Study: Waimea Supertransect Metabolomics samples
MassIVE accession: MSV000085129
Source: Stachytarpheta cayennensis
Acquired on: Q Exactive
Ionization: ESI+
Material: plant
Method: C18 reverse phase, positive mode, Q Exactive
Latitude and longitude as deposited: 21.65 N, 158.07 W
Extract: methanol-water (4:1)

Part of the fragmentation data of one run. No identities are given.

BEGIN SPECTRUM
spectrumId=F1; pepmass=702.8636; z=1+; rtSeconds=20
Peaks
90.9772 [368]
158.9641 [515]
226.9515 [999]
294.9395 [42]
362.9261 [178]
430.9137 [46]
END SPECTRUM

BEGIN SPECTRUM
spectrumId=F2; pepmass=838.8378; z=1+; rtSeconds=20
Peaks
90.9772 [302]
158.9641 [440]
226.9516 [999]
294.9382 [50]
362.9266 [230]
430.9143 [168]
END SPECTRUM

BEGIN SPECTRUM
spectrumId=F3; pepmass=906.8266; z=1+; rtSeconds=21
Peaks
90.9772 [291]
158.9642 [449]
226.9516 [999]
362.9268 [214]
430.9142 [163]
END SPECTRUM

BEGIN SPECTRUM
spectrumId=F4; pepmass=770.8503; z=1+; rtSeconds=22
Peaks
90.9772 [375]
158.9641 [512]
226.9515 [999]
294.9397 [33]
362.9265 [198]
430.9146 [82]
END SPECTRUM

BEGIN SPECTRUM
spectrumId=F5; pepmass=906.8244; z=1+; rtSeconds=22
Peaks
90.9772 [337]
158.9641 [461]
226.9515 [999]
362.9260 [207]
430.9136 [149]
END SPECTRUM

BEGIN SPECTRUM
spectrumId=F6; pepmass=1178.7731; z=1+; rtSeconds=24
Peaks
90.9771 [241]
158.9640 [451]
226.9514 [999]
362.9259 [182]
375.2198 [32]
414.1059 [31]
430.9131 [176]
498.9036 [46]
566.8931 [64]
577.8511 [33]
962.3506 [33]
END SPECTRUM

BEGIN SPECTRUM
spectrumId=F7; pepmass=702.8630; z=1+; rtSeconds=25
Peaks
90.9771 [382]
158.9641 [513]
226.9515 [999]
294.9384 [43]
362.9262 [161]
430.9131 [40]
END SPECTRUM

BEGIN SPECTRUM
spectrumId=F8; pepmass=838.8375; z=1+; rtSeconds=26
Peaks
90.9772 [324]
158.9642 [458]
226.9516 [999]
294.9390 [53]
362.9263 [229]
430.9136 [143]
END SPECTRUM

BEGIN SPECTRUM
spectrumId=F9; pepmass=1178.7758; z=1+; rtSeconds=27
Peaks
90.9772 [263]
158.9642 [372]
226.9516 [999]
309.3234 [32]
362.9265 [169]
430.9158 [119]
498.9091 [35]
686.6370 [32]
END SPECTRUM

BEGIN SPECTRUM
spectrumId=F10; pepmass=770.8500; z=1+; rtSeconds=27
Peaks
90.9772 [377]
158.9641 [498]
226.9515 [999]
294.9396 [39]
362.9262 [201]
430.9138 [78]
END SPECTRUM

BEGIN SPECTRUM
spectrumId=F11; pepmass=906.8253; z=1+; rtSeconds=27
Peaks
90.9772 [332]
158.9641 [451]
226.9515 [999]
362.9265 [216]
430.9138 [172]
END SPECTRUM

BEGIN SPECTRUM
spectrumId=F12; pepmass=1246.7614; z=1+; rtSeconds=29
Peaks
80.9846 [37]
90.9774 [190]
90.9827 [42]
131.8349 [37]
158.9639 [265]
158.9760 [36]
179.8029 [43]
187.1576 [37]
226.9515 [999]
354.6763 [49]
362.9283 [153]
408.0835 [40]
430.9166 [157]
498.9045 [48]
646.5908 [45]
852.0908 [41]
1109.2299 [48]
1168.3220 [50]
END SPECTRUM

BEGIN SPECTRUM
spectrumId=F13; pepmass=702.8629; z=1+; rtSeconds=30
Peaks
90.9772 [411]
158.9642 [494]
226.9516 [999]
294.9388 [42]
362.9265 [166]
430.9136 [40]
END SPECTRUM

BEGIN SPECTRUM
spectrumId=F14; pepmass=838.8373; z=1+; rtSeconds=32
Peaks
90.9772 [341]
158.9641 [442]
226.9515 [999]
294.9397 [42]
362.9264 [222]
430.9142 [158]
END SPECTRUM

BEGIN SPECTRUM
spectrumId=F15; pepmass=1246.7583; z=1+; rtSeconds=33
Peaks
90.9771 [195]
115.1029 [42]
158.9641 [374]
226.9517 [999]
362.9265 [193]
430.9125 [162]
534.2204 [70]
630.8103 [53]
634.8743 [55]
END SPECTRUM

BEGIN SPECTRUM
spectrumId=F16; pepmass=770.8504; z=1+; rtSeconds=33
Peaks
90.9772 [337]
158.9641 [478]
226.9515 [999]
294.9398 [45]
362.9262 [211]
430.9144 [95]
END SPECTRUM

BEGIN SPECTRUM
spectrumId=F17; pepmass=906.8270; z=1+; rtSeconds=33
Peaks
90.9772 [291]
158.9641 [415]
226.9516 [999]
294.9395 [34]
362.9263 [187]
430.9138 [155]
END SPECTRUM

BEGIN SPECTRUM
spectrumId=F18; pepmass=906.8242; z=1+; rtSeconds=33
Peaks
90.9772 [322]
158.9641 [448]
226.9516 [999]
294.9412 [31]
362.9262 [205]
430.9135 [199]
END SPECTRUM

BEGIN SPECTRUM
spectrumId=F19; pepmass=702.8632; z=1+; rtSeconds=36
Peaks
90.9772 [398]
158.9641 [521]
226.9515 [999]
294.9394 [50]
362.9265 [176]
430.9135 [36]
END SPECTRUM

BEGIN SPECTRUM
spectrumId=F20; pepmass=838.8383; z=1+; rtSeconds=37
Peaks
90.9772 [310]
158.9641 [440]
226.9515 [999]
294.9398 [45]
362.9257 [248]
430.9145 [197]
END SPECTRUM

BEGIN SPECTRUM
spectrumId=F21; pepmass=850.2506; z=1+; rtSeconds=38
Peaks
91.0579 [378]
103.9633 [47]
149.0452 [122]
167.0558 [137]
220.9515 [70]
221.0822 [52]
223.0633 [252]
225.0424 [227]
239.0944 [67]
263.0773 [51]
268.9786 [89]
281.0515 [144]
283.0339 [52]
285.0093 [654]
299.0616 [582]
341.0169 [73]
355.0699 [999]
359.0282 [478]
371.0999 [196]
373.0805 [52]
429.0897 [178]
445.1129 [58]
END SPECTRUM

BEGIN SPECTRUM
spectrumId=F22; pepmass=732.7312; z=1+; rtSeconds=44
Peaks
80.9484 [650]
82.9455 [239]
90.9771 [313]
96.9222 [39]
98.9193 [51]
158.9640 [195]
198.8622 [76]
206.8941 [190]
208.8904 [176]
216.9226 [999]
218.9194 [298]
226.9513 [303]
256.8210 [52]
266.8488 [91]
334.8369 [49]
342.8696 [63]
344.8653 [55]
392.7959 [95]
400.8253 [55]
402.8248 [182]
410.8563 [49]
412.8543 [42]
END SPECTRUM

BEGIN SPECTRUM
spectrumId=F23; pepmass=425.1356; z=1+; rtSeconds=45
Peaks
80.9485 [126]
82.9455 [61]
90.9771 [33]
109.1014 [19]
112.8963 [34]
114.8933 [21]
123.0418 [20]
216.1752 [39]
217.1790 [27]
238.2178 [11]
283.1441 [37]
307.9814 [14]
321.3287 [14]
341.1784 [16]
357.1453 [19]
357.2018 [58]
389.1928 [41]
389.2341 [26]
393.2257 [79]
407.2205 [33]
415.2752 [12]
425.1371 [999]
END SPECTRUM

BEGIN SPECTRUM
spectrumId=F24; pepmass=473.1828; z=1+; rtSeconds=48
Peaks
80.9484 [478]
82.9455 [707]
90.9771 [283]
158.9642 [137]
208.8923 [176]
210.8890 [72]
216.9235 [165]
218.9200 [284]
337.1748 [102]
353.1735 [90]
355.1890 [59]
357.2032 [133]
368.2357 [58]
371.1967 [114]
373.1100 [117]
407.2195 [70]
413.1936 [121]
423.2141 [112]
425.2305 [999]
441.2219 [65]
455.1865 [614]
455.2462 [85]
END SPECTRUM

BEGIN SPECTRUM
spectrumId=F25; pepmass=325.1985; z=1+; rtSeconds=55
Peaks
80.9485 [999]
82.9455 [298]
90.9773 [71]
95.0863 [55]
120.9879 [47]
198.8625 [122]
206.8948 [53]
208.8909 [39]
265.1953 [137]
272.8158 [45]
283.2063 [54]
283.3205 [43]
302.0624 [92]
325.2007 [985]
END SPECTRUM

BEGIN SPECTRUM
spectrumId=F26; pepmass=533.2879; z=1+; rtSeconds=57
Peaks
80.9485 [73]
133.9412 [46]
135.0027 [75]
148.1411 [48]
202.1766 [49]
229.0474 [96]
232.9970 [43]
327.2291 [999]
347.1961 [240]
359.8251 [54]
471.2849 [60]
489.2965 [178]
495.3416 [66]
497.3590 [252]
501.2943 [110]
515.2748 [67]
533.2820 [945]
END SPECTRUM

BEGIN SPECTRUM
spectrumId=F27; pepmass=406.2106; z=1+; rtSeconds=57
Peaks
75.8722 [53]
80.9484 [86]
82.9454 [68]
96.9224 [114]
133.1021 [74]
215.9259 [69]
216.0391 [71]
218.0561 [59]
223.0360 [307]
255.0623 [910]
268.0718 [70]
269.0782 [616]
285.0468 [53]
348.2003 [86]
360.3239 [245]
365.2064 [113]
370.2380 [119]
391.1881 [95]
406.2113 [999]
END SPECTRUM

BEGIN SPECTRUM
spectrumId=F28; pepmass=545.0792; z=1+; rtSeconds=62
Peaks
77.0911 [38]
80.9484 [85]
82.9410 [37]
82.9455 [119]
96.9223 [105]
126.9797 [40]
251.0259 [34]
341.2064 [42]
349.2113 [619]
351.2225 [48]
369.2381 [59]
371.2549 [97]
409.2325 [750]
545.0797 [999]
END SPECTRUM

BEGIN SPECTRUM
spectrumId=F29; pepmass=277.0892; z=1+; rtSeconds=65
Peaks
82.0145 [27]
88.9531 [58]
100.0247 [43]
110.0089 [142]
128.0195 [333]
129.0202 [26]
146.0298 [57]
148.0272 [42]
151.0355 [46]
212.9125 [57]
212.9511 [32]
218.9840 [42]
226.0588 [54]
230.9228 [90]
230.9693 [23]
234.0131 [72]
236.0112 [27]
236.0435 [47]
253.8925 [29]
253.9765 [96]
254.0530 [94]
277.0894 [999]
END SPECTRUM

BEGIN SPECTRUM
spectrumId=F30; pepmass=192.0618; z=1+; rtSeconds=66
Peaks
82.0143 [98]
86.9931 [65]
100.0247 [166]
105.0036 [53]
110.0089 [337]
128.0193 [999]
146.0297 [59]
151.0351 [102]
END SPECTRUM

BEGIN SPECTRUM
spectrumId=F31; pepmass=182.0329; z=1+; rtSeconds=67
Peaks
99.9803 [227]
117.9906 [999]
136.0010 [345]
141.0063 [152]
159.0170 [51]
END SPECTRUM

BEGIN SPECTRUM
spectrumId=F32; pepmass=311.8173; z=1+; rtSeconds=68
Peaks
80.9485 [999]
82.9454 [311]
99.9801 [107]
101.9778 [146]
110.0094 [129]
117.9909 [515]
119.9878 [544]
128.0194 [614]
136.0015 [139]
137.9991 [179]
141.0067 [282]
143.0038 [296]
159.0166 [92]
161.0151 [129]
174.8714 [212]
176.8685 [205]
194.8774 [82]
206.9234 [164]
224.9320 [346]
247.8598 [161]
265.8701 [202]
265.9426 [97]
END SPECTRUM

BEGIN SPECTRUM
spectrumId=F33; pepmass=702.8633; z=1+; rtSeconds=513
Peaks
90.9772 [383]
158.9640 [489]
226.9514 [999]
294.9386 [30]
309.0320 [31]
362.9253 [191]
430.9151 [43]
END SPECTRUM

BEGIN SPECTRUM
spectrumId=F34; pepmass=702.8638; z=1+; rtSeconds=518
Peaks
90.9771 [355]
158.9641 [492]
226.9514 [999]
294.9381 [49]
362.9259 [207]
430.9169 [36]
END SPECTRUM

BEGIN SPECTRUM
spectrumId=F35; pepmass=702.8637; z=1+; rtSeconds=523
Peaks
90.9771 [367]
158.9642 [496]
226.9514 [999]
294.9401 [44]
362.9256 [195]
430.9142 [48]
END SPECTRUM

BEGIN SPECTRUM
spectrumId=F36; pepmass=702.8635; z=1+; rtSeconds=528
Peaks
90.9771 [373]
158.9641 [522]
226.9513 [999]
294.9394 [47]
362.9255 [156]
430.9146 [31]
END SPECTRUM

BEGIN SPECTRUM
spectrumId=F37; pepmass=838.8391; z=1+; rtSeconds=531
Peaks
90.9771 [326]
158.9640 [495]
226.9514 [999]
294.9393 [55]
309.0416 [37]
309.0734 [32]
362.9262 [238]
430.9136 [229]
597.6224 [31]
END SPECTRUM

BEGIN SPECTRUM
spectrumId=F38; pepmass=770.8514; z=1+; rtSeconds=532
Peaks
90.9771 [372]
158.9639 [517]
226.9290 [53]
226.9514 [999]
294.9396 [33]
362.9261 [182]
430.9143 [120]
END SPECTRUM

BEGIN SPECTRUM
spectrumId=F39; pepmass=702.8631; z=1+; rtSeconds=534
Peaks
90.9771 [439]
158.9640 [474]
226.9513 [999]
294.9390 [51]
362.9258 [193]
430.9134 [49]
END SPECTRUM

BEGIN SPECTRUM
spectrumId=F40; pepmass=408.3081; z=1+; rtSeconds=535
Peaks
78.9506 [36]
81.0191 [789]
94.0268 [377]
97.0913 [38]
108.0423 [100]
122.0578 [90]
128.8356 [39]
136.0728 [82]
137.0816 [58]
150.0893 [116]
164.1047 [207]
178.1204 [184]
192.1359 [95]
206.1515 [162]
221.1752 [241]
236.1628 [54]
243.9153 [43]
248.1620 [69]
250.1775 [999]
266.1721 [294]
309.0495 [63]
END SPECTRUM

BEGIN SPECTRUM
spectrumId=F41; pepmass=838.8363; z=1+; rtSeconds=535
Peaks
90.9772 [290]
158.9640 [383]
226.9289 [48]
226.9514 [999]
362.9262 [212]
430.9147 [171]
END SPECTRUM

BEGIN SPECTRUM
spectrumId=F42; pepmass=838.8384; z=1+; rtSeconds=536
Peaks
90.9772 [331]
158.9640 [449]
226.9515 [999]
294.9395 [46]
362.9265 [265]
430.9143 [166]
END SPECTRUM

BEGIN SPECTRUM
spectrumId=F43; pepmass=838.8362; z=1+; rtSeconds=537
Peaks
90.9771 [240]
158.9641 [371]
226.9514 [999]
294.9393 [34]
362.9254 [206]
430.9133 [158]
END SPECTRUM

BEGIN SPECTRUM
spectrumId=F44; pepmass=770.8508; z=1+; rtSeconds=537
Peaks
90.9771 [394]
158.9640 [459]
226.9513 [999]
294.9388 [45]
309.0464 [32]
362.9255 [212]
430.9139 [97]
END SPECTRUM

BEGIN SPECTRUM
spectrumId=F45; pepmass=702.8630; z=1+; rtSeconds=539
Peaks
90.9772 [380]
158.9642 [525]
226.9514 [999]
362.9267 [195]
430.9141 [39]
END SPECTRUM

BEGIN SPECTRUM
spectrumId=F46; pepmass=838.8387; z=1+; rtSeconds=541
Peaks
90.9773 [279]
158.9641 [423]
226.9515 [999]
362.9264 [178]
430.9143 [168]
END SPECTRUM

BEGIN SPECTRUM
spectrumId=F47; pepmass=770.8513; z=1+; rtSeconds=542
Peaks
90.9771 [369]
158.9640 [506]
226.9513 [999]
294.9376 [34]
362.9265 [184]
430.9137 [113]
494.7100 [36]
END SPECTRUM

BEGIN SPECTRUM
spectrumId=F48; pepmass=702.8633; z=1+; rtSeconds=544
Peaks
90.9772 [415]
158.9641 [498]
226.9514 [999]
294.9395 [38]
362.9267 [168]
430.9129 [38]
END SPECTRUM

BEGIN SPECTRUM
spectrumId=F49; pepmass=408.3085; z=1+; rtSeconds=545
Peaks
81.0192 [743]
94.0269 [397]
108.0423 [91]
122.0577 [134]
136.0732 [134]
150.0891 [166]
164.1042 [232]
176.1419 [49]
178.1204 [161]
192.1359 [126]
206.1519 [143]
221.1763 [256]
236.1617 [76]
248.1629 [94]
250.1776 [999]
250.2012 [91]
266.1727 [170]
309.0231 [55]
393.1751 [57]
END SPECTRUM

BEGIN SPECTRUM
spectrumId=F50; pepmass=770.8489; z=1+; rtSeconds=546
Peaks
90.9771 [376]
158.9641 [444]
226.9513 [999]
362.9255 [166]
430.9130 [89]
END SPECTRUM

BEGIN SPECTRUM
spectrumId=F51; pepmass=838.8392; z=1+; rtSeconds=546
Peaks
90.9772 [296]
158.9640 [387]
226.9515 [999]
294.9392 [50]
362.9259 [231]
430.9137 [178]
END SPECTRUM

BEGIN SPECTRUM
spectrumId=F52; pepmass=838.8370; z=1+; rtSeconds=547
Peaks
90.9771 [365]
158.9641 [458]
226.9514 [999]
294.9385 [40]
362.9261 [258]
430.9148 [196]
END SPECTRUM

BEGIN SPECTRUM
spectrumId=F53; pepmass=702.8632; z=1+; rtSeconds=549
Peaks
90.9771 [387]
158.9640 [537]
226.9513 [999]
294.9390 [50]
362.9271 [190]
430.9113 [53]
END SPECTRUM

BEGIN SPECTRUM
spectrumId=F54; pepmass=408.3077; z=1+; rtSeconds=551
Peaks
81.0191 [999]
94.0268 [501]
95.0345 [83]
108.0423 [133]
122.0585 [75]
136.0732 [118]
150.0890 [195]
164.1049 [221]
178.1204 [210]
192.1360 [165]
206.1519 [156]
221.1749 [349]
236.1619 [95]
246.7984 [44]
248.1603 [63]
250.1776 [987]
254.2873 [50]
266.1724 [194]
309.0343 [73]
309.0697 [55]
328.6838 [45]
329.2612 [44]
END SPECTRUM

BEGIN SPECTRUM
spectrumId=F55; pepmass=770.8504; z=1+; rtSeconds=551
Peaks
90.9770 [336]
158.9639 [372]
226.9513 [999]
294.9391 [36]
362.9259 [176]
430.9134 [83]
END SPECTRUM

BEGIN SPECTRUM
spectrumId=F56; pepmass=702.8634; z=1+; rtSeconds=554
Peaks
90.9771 [398]
158.9640 [534]
226.9514 [999]
294.9399 [50]
362.9255 [149]
430.9142 [43]
END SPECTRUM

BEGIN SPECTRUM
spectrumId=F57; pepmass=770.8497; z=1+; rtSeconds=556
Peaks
90.9771 [296]
158.9641 [456]
226.9514 [999]
362.9268 [182]
430.9159 [76]
END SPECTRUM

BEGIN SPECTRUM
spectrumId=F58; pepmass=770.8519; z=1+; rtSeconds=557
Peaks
90.9771 [329]
158.9640 [448]
226.9514 [999]
294.9404 [30]
362.9256 [156]
430.9147 [71]
END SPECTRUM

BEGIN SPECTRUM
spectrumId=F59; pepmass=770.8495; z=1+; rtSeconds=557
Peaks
90.9772 [351]
158.9641 [451]
226.9514 [999]
362.9260 [182]
430.9144 [112]
END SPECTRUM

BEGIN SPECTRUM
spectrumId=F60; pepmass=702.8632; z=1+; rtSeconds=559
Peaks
90.9771 [391]
158.9641 [481]
226.9514 [999]
294.9368 [47]
362.9260 [171]
430.9147 [41]
END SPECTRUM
